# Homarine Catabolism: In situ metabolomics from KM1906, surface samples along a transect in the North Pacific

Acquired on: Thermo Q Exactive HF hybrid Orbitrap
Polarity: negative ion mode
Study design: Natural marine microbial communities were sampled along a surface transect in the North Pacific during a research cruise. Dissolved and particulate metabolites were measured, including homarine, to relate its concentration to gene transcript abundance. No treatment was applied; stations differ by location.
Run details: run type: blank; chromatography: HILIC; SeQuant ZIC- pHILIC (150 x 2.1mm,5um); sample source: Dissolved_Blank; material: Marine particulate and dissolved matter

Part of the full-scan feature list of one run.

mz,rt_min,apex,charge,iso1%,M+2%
105.045,1.84,6.7e4,-,-,-
215.002,1.86,2.8e5,-,-,-
169.123,1.87,1.3e5,-,-,-
122.967,1.87,8.5e4,-,-,-
143.071,1.87,8.1e4,-,-,-
164.035,1.87,4.9e4,-,-,-
206.163,1.89,7.4e4,-,-,-
171.066,1.89,7.3e4,-,-,-
107.049,1.89,6.3e4,-,-,-
185.118,1.90,1.4e5,-,-,-
324.904,1.92,2.1e5,-,-,-
152.035,1.92,2.1e5,-,-,-
201.113,1.92,1.6e5,-,-,-
281.249,1.92,1.0e5,-,-,-
155.107,1.92,6.5e4,-,-,-
211.007,1.93,2.1e5,-,-,-
239.140,1.93,1.1e5,-,-,-
135.044,1.93,9.6e4,-,-,-
336.899,1.95,8.2e4,-,-,-
134.972,1.95,7.0e4,-,-,-
123.055,1.96,1.7e5,-,-,-
232.968,1.96,1.5e5,-,-,-
159.102,1.96,1.5e5,-,-,-
227.002,1.96,1.5e5,-,-,-
92.024,1.96,1.3e5,-,-,-
180.030,1.96,1.2e5,-,-,-
146.024,1.96,1.1e5,-,-,-
81.045,1.96,9.3e4,-,-,-
93.019,1.96,8.8e4,-,-,-
163.062,1.96,8.6e4,-,-,-
296.142,1.96,7.8e4,-,-,-
121.051,1.96,7.6e4,-,-,-
99.019,1.96,7.3e4,-,-,-
138.066,1.96,6.7e4,-,-,-
95.024,1.96,5.1e4,-,-,-
242.176,1.98,1.5e5,-,-,-
145.086,1.98,1.2e5,-,-,-
65.997,1.98,1.1e5,-,-,-
111.055,1.98,1.1e5,-,-,-
207.012,1.98,8.7e4,-,-,-
117.018,1.98,8.2e4,-,-,-
93.017,1.98,6.4e4,-,-,-
94.029,1.98,5.7e4,-,-,-
232.924,2.00,2.6e5,-,-,-
173.118,2.00,2.0e5,-,-,-
162.959,2.00,9.7e4,-,-,-
112.985,2.01,1.4e5,-,-,-
234.932,2.01,1.2e5,-,-,-
115.003,2.01,6.1e4,-,-,-
155.071,2.03,9.0e4,-,-,-
61.036,2.03,8.0e4,-,-,-
149.060,2.06,1.2e5,-,-,-
146.097,2.07,7.6e4,-,-,-
87.008,2.07,6.6e4,-,-,-
200.006,2.09,2.7e5,-,-,-
450.950,2.09,2.5e5,1,38,-
155.988,2.09,1.4e5,-,-,-
150.001,2.09,8.6e4,-,-,-
154.087,2.10,2.5e5,-,-,-
79.956,2.10,1.3e5,-,-,-
88.039,2.10,1.2e5,-,-,-
111.044,2.10,6.4e4,-,-,-
220.989,2.12,1.9e5,-,-,-
457.075,2.12,1.4e5,-,-,-
141.091,2.12,7.0e4,-,-,-
170.027,2.12,6.6e4,-,-,-
193.050,2.13,2.3e5,-,-,-
260.982,2.13,1.3e5,-,-,-
166.014,2.13,1.2e5,-,-,-
71.013,2.13,1.1e5,-,-,-
129.055,2.15,1.7e5,-,-,-
373.974,2.15,1.3e5,-,-,-
227.071,2.15,1.2e5,-,-,-
99.044,2.15,7.2e4,-,-,-
151.039,2.16,2.6e5,-,-,-
151.092,2.16,1.8e5,-,-,-
171.012,2.18,3.0e5,-,-,-
211.007,2.18,2.1e5,-,-,-
239.001,2.18,1.6e5,-,-,-
237.077,2.18,1.2e5,-,-,-
212.235,2.19,2.6e5,-,-,-
212.240,2.19,2.0e5,-,-,-
199.097,2.19,1.2e5,-,-,-
112.998,2.19,9.1e4,-,-,-
94.931,2.19,7.7e4,-,-,-
358.957,2.21,2.7e5,-,-,-
74.990,2.21,1.8e5,-,-,-
185.990,2.21,9.7e4,-,-,-
92.020,2.21,8.2e4,-,-,-
168.050,2.21,8.1e4,-,-,-
93.000,2.21,7.3e4,-,-,-
186.113,2.23,2.7e5,-,-,-
131.070,2.23,2.6e5,-,-,-
226.010,2.23,1.5e5,-,-,-
436.934,2.23,1.5e5,-,-,-
113.060,2.23,9.1e4,-,-,-
159.102,2.24,2.4e5,-,-,-
185.081,2.24,2.3e5,-,-,-
173.118,2.24,2.1e5,-,-,-
187.097,2.24,1.9e5,-,-,-
166.080,2.24,1.5e5,-,-,-
126.904,2.24,1.4e5,-,-,-
155.071,2.24,1.2e5,-,-,-
125.060,2.24,9.9e4,-,-,-
122.071,2.26,1.9e5,-,-,-
98.024,2.26,1.5e5,-,-,-
241.145,2.26,1.5e5,-,-,-
171.066,2.26,1.4e5,-,-,-
145.086,2.26,1.1e5,-,-,-
135.970,2.26,1.1e5,-,-,-
141.055,2.26,8.4e4,-,-,-
127.075,2.26,8.1e4,-,-,-
215.081,2.26,5.9e4,-,-,-
132.056,2.27,2.9e5,-,-,-
82.029,2.27,1.8e5,-,-,-
92.024,2.27,1.7e5,-,-,-
162.959,2.27,1.5e5,-,-,-
65.997,2.27,1.3e5,-,-,-
127.039,2.27,1.3e5,-,-,-
139.022,2.27,9.5e4,-,-,-
133.051,2.27,7.4e4,-,-,-
157.050,2.27,6.8e4,-,-,-
206.046,2.29,9.2e4,-,-,-
95.024,2.29,5.3e4,-,-,-
94.029,2.30,2.6e5,-,-,-
188.939,2.30,1.1e5,-,-,-
156.954,2.30,6.3e4,-,-,-
144.975,2.32,7.2e4,-,-,-
300.904,2.33,8.1e4,-,-,-
292.892,2.35,1.7e5,-,-,-
228.932,2.35,1.0e5,-,-,-
134.972,2.35,9.8e4,-,-,-
174.962,2.35,7.0e4,-,-,-
170.996,2.35,6.4e4,-,-,-
136.051,2.36,1.2e5,-,-,-
156.943,2.36,8.6e4,-,-,-
283.630,2.36,7.3e4,-,-,-
216.921,2.36,6.9e4,-,-,-
61.037,2.36,6.7e4,-,-,-
249.970,2.36,6.2e4,-,-,-
176.929,2.36,5.9e4,-,-,-
310.902,2.38,2.7e5,-,-,-
91.029,2.38,2.2e5,-,-,-
169.098,2.38,8.8e4,-,-,-
117.928,2.38,4.6e4,-,-,-
234.932,2.39,1.4e5,-,-,-
122.967,2.41,8.8e4,-,-,-
195.926,2.41,8.6e4,-,-,-
311.902,2.41,8.0e4,-,-,-
114.935,2.43,4.0e4,-,-,-
109.941,2.46,1.1e5,-,-,-
145.051,2.47,1.8e5,-,-,-
148.051,2.47,1.3e5,-,-,-
312.171,2.47,1.1e5,-,-,-
99.044,2.47,7.3e4,-,-,-
173.082,2.47,4.3e4,-,-,-
82.040,2.49,2.2e5,-,-,-
68.013,2.49,1.7e5,-,-,-
105.045,2.49,1.4e5,-,-,-
155.946,2.49,1.2e5,-,-,-
111.055,2.49,1.2e5,-,-,-
111.019,2.49,8.5e4,-,-,-
215.083,2.49,6.4e4,-,-,-
332.884,2.49,6.0e4,-,-,-
71.013,2.50,7.5e4,-,-,-
146.097,2.50,6.8e4,-,-,-
370.869,2.50,5.8e4,-,-,-
151.006,2.50,5.6e4,-,-,-
100.039,2.52,6.4e4,-,-,-
146.024,2.52,6.3e4,-,-,-
156.996,2.53,1.9e5,-,-,-
80.011,2.53,1.2e5,-,-,-
146.965,2.53,6.7e4,-,-,-
337.907,2.53,6.1e4,-,-,-
187.097,2.53,6.0e4,-,-,-
212.240,2.55,8.6e4,-,-,-
227.070,2.55,6.8e4,-,-,-
183.102,2.55,6.0e4,-,-,-
144.045,2.57,2.2e5,-,-,-
249.970,2.57,6.2e4,-,-,-
96.008,2.58,4.2e4,-,-,-
87.008,2.60,6.1e4,-,-,-
72.992,2.60,4.7e4,-,-,-
414.876,2.61,5.4e4,-,-,-
127.039,2.64,4.6e4,-,-,-
122.032,2.66,6.7e4,-,-,-
61.036,2.67,9.8e4,-,-,-
115.003,2.67,7.1e4,-,-,-
164.035,2.69,7.4e4,-,-,-
170.027,2.69,5.6e4,-,-,-
227.202,2.71,9.2e4,-,-,-
71.013,2.71,7.5e4,-,-,-
185.081,2.71,5.6e4,-,-,-
93.996,2.71,5.6e4,-,-,-
117.055,2.71,4.5e4,-,-,-
157.051,2.72,4.1e4,-,-,-
121.051,2.74,8.1e4,-,-,-
124.051,2.74,6.6e4,-,-,-
186.078,2.74,5.6e4,-,-,-
234.921,2.74,5.6e4,-,-,-
174.962,2.74,5.0e4,-,-,-
212.016,2.75,1.1e5,-,-,-
146.097,2.75,6.6e4,-,-,-
137.035,2.75,6.0e4,-,-,-
233.924,2.77,8.2e4,-,-,-
300.904,2.77,5.5e4,-,-,-
91.029,2.78,2.4e5,-,-,-
82.040,2.78,1.9e5,-,-,-
68.013,2.78,1.4e5,-,-,-
111.055,2.78,1.4e5,-,-,-
95.024,2.78,9.7e4,-,-,-
150.066,2.78,9.1e4,-,-,-
99.019,2.78,8.5e4,-,-,-
114.019,2.78,8.3e4,-,-,-
117.928,2.78,6.9e4,-,-,-
107.024,2.78,5.8e4,-,-,-
96.008,2.78,5.8e4,-,-,-
61.036,2.82,7.1e4,-,-,-
61.018,2.85,2.9e5,-,-,-
211.912,2.85,2.6e5,-,-,-
212.241,2.85,9.7e4,-,-,-
146.024,2.85,6.1e4,-,-,-
61.037,2.85,5.8e4,-,-,-
129.055,2.86,1.8e5,-,-,-
157.086,2.86,7.9e4,-,-,-
61.969,2.86,5.5e4,-,-,-
82.040,2.88,2.8e5,-,-,-
65.013,2.88,2.1e5,-,-,-
145.051,2.88,2.1e5,-,-,-
120.056,2.88,1.6e5,-,-,-
130.040,2.88,1.3e5,-,-,-
136.051,2.88,1.2e5,-,-,-
121.051,2.88,1.1e5,-,-,-
81.045,2.88,9.1e4,-,-,-
183.102,2.88,5.9e4,-,-,-
212.016,2.89,1.1e5,-,-,-
169.053,2.89,7.5e4,-,-,-
141.961,2.89,6.8e4,-,-,-
227.202,2.91,8.5e4,-,-,-
292.192,2.94,5.1e4,-,-,-
201.022,2.96,1.5e5,-,-,-
243.992,2.96,9.5e4,-,-,-
191.035,2.96,7.2e4,-,-,-
298.914,2.97,5.8e4,-,-,-
414.876,2.97,4.4e4,-,-,-
311.902,2.99,8.0e4,-,-,-
165.018,2.99,6.3e4,-,-,-
123.800,2.99,5.5e4,-,-,-
62.012,2.99,5.0e4,-,-,-
112.998,2.99,5.0e4,-,-,-
127.039,2.99,4.7e4,-,-,-
158.016,3.02,4.2e4,-,-,-
132.056,3.03,2.7e5,-,-,-
92.024,3.03,1.7e5,-,-,-
134.035,3.03,1.3e5,-,-,-
131.035,3.03,8.8e4,-,-,-
163.062,3.03,8.7e4,-,-,-
122.024,3.03,5.4e4,-,-,-
115.003,3.05,8.0e4,-,-,-
128.054,3.06,9.0e4,-,-,-
205.017,3.08,7.8e4,-,-,-
119.975,3.11,1.7e5,-,-,-
228.932,3.11,5.1e4,-,-,-
229.018,3.14,2.3e5,-,-,-
208.934,3.14,7.8e4,-,-,-
122.024,3.14,5.7e4,-,-,-
300.904,3.14,4.7e4,-,-,-
188.035,3.14,4.0e4,-,-,-
117.055,3.16,1.2e5,-,-,-
111.055,3.17,1.4e5,-,-,-
81.045,3.17,8.3e4,-,-,-
95.024,3.17,6.2e4,-,-,-
171.102,3.17,5.8e4,-,-,-
91.980,3.19,4.7e4,-,-,-
87.008,3.21,5.6e4,-,-,-
188.093,3.21,4.9e4,-,-,-
211.912,3.22,2.8e5,-,-,-
68.013,3.22,1.4e5,-,-,-
163.062,3.22,8.6e4,-,-,-
159.011,3.22,4.4e4,-,-,-
213.022,3.24,1.6e5,-,-,-
126.952,3.24,9.2e4,-,-,-
206.163,3.24,8.8e4,-,-,-
196.910,3.25,1.4e5,-,-,-
117.018,3.25,6.8e4,-,-,-
215.083,3.25,6.2e4,-,-,-
63.961,3.25,5.5e4,-,-,-
101.023,3.27,9.4e4,-,-,-
126.904,3.27,9.3e4,-,-,-
88.003,3.28,7.9e4,-,-,-
293.176,3.30,1.2e5,-,-,-
120.056,3.31,2.2e5,-,-,-
145.051,3.31,2.0e5,-,-,-
118.040,3.31,1.7e5,-,-,-
105.045,3.31,1.7e5,-,-,-
121.051,3.31,1.6e5,-,-,-
163.062,3.31,1.1e5,-,-,-
133.991,3.31,1.1e5,-,-,-
147.066,3.31,1.0e5,-,-,-
96.008,3.31,4.1e4,-,-,-
99.019,3.35,6.4e4,-,-,-
156.943,3.35,6.2e4,-,-,-
138.066,3.35,5.9e4,-,-,-
88.039,3.36,9.5e4,-,-,-
414.876,3.36,4.2e4,-,-,-
238.127,3.38,6.8e4,-,-,-
87.019,3.38,5.9e4,-,-,-
117.928,3.38,5.4e4,-,-,-
165.040,3.38,4.8e4,-,-,-
227.058,3.39,1.5e5,-,-,-
170.996,3.39,5.4e4,-,-,-
212.017,3.41,1.4e5,-,-,-
249.970,3.41,7.6e4,-,-,-
145.040,3.42,7.9e4,-,-,-
181.991,3.44,6.3e4,-,-,-
132.056,3.46,2.9e5,-,-,-
61.001,3.46,2.8e5,-,-,-
120.056,3.46,1.4e5,-,-,-
121.051,3.46,1.1e5,-,-,-
212.134,3.46,9.7e4,-,-,-
147.066,3.46,6.6e4,-,-,-
206.046,3.46,6.6e4,-,-,-
95.024,3.46,5.7e4,-,-,-
107.024,3.46,5.0e4,-,-,-
144.975,3.46,4.8e4,-,-,-
137.035,3.47,1.1e5,-,-,-
157.011,3.47,7.1e4,-,-,-
160.991,3.47,5.9e4,-,-,-
107.035,3.49,2.9e5,-,-,-
115.003,3.49,6.0e4,-,-,-
68.013,3.50,9.5e4,-,-,-
292.192,3.50,6.7e4,-,-,-
212.241,3.53,1.6e5,-,-,-
159.066,3.53,8.9e4,-,-,-
150.066,3.53,8.6e4,-,-,-
99.044,3.53,7.3e4,-,-,-
157.051,3.53,7.0e4,-,-,-
61.036,3.53,6.9e4,-,-,-
124.051,3.53,5.3e4,-,-,-
116.079,3.53,4.1e4,-,-,-
94.931,3.55,6.4e4,-,-,-
212.235,3.56,2.4e5,-,-,-
95.028,3.56,4.4e4,-,-,-
414.876,3.56,4.1e4,-,-,-
113.060,3.58,5.4e4,-,-,-
157.086,3.58,5.0e4,-,-,-
249.977,3.59,2.5e5,-,-,-
230.001,3.63,9.6e4,-,-,-
173.986,3.63,8.3e4,-,-,-
61.998,3.64,2.7e5,-,-,-
206.163,3.64,7.7e4,-,-,-
209.987,3.64,6.9e4,-,-,-
123.844,3.64,4.9e4,-,-,-
155.988,3.66,1.5e5,-,-,-
227.202,3.66,7.9e4,-,-,-
401.963,3.67,2.6e5,-,-,-
289.972,3.67,9.7e4,-,-,-
226.989,3.67,8.6e4,-,-,-
479.940,3.69,1.0e5,-,-,-
150.066,3.69,5.2e4,-,-,-
195.905,3.69,4.9e4,-,-,-
93.017,3.69,4.6e4,-,-,-
127.039,3.70,2.9e5,-,-,-
171.983,3.70,6.7e4,-,-,-
143.071,3.72,5.4e4,-,-,-
211.911,3.73,2.9e5,-,-,-
201.022,3.73,1.4e5,-,-,-
61.970,3.73,7.5e4,-,-,-
94.931,3.73,6.7e4,-,-,-
166.050,3.73,6.7e4,-,-,-
212.236,3.75,2.3e5,-,-,-
83.049,3.75,7.8e4,-,-,-
170.996,3.75,6.5e4,-,-,-
169.086,3.75,5.9e4,-,-,-
127.039,3.76,2.0e5,-,-,-
95.028,3.76,5.6e4,-,-,-
157.011,3.78,7.9e4,-,-,-
144.975,3.78,7.7e4,-,-,-
155.018,3.78,7.5e4,-,-,-
131.070,3.80,6.9e4,-,-,-
164.035,3.80,5.8e4,-,-,-
82.040,3.81,2.7e5,-,-,-
65.013,3.81,2.0e5,-,-,-
122.035,3.81,7.9e4,-,-,-
146.097,3.81,7.6e4,-,-,-
228.051,3.81,5.9e4,-,-,-
113.060,3.81,4.8e4,-,-,-
123.776,3.81,4.7e4,-,-,-
145.051,3.83,1.4e5,-,-,-
120.056,3.83,1.3e5,-,-,-
96.056,3.83,7.2e4,-,-,-
114.029,3.83,6.0e4,-,-,-
206.046,3.83,5.8e4,-,-,-
146.024,3.83,5.8e4,-,-,-
96.008,3.84,5.5e4,-,-,-
103.039,3.86,1.1e5,-,-,-
195.939,3.86,5.9e4,-,-,-
114.935,3.87,4.2e4,-,-,-
122.024,3.89,2.1e5,-,-,-
215.082,3.89,4.8e4,-,-,-
